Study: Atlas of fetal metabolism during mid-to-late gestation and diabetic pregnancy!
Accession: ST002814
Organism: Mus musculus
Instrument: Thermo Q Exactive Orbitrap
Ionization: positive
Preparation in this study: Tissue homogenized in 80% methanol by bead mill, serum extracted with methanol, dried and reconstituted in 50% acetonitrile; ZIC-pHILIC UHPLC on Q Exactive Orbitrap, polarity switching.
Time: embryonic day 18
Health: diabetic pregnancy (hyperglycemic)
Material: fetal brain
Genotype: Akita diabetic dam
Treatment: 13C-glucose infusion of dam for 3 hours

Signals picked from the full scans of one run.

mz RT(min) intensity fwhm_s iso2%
189.073 4.17 3.1e4 26 -
329.083 4.17 2.7e4 33 -
247.091 4.17 2.6e4 30 -
252.124 4.17 2.5e4 13 -
320.095 4.17 2.3e4 33 -
139.097 4.17 2.1e4 13 -
164.037 4.17 1.8e4 29 -
194.048 4.17 1.7e4 29 -
278.186 4.17 1.4e4 29 -
164.136 4.17 1.4e4 32 -
302.124 4.22 8.9e4 20 -
119.070 4.22 7.4e4 26 -
159.062 4.22 5.8e4 23 -
176.091 4.22 5.6e4 81 -
480.160 4.22 4.7e4 30 -
269.073 4.22 4.0e4 33 -
101.060 4.22 2.7e4 33 -
274.175 4.22 2.4e4 144 -
307.185 4.22 2.3e4 29 -
271.139 4.22 2.2e4 33 -
215.102 4.22 2.1e4 97 -
298.166 4.22 2.1e4 13 -
248.063 4.22 2.0e4 29 -
231.107 4.22 1.6e4 23 -
299.162 4.27 8.8e4 16 -
254.139 4.27 3.4e4 20 -
326.206 4.27 2.3e4 13 -
164.074 4.27 2.0e4 29 -
232.128 4.27 1.9e4 42 -
113.964 4.27 1.3e4 23 -
240.108 4.33 1.3e5 33 -
158.081 4.33 8.9e4 43 -
132.095 4.33 7.7e4 36 -
148.096 4.33 6.2e4 33 -
129.102 4.33 3.4e4 20 -
275.159 4.33 3.1e4 26 -
601.332 4.33 2.4e4 56 -
168.076 4.33 2.3e4 36 -
307.150 4.33 2.0e4 36 -
255.133 4.33 1.5e4 20 -
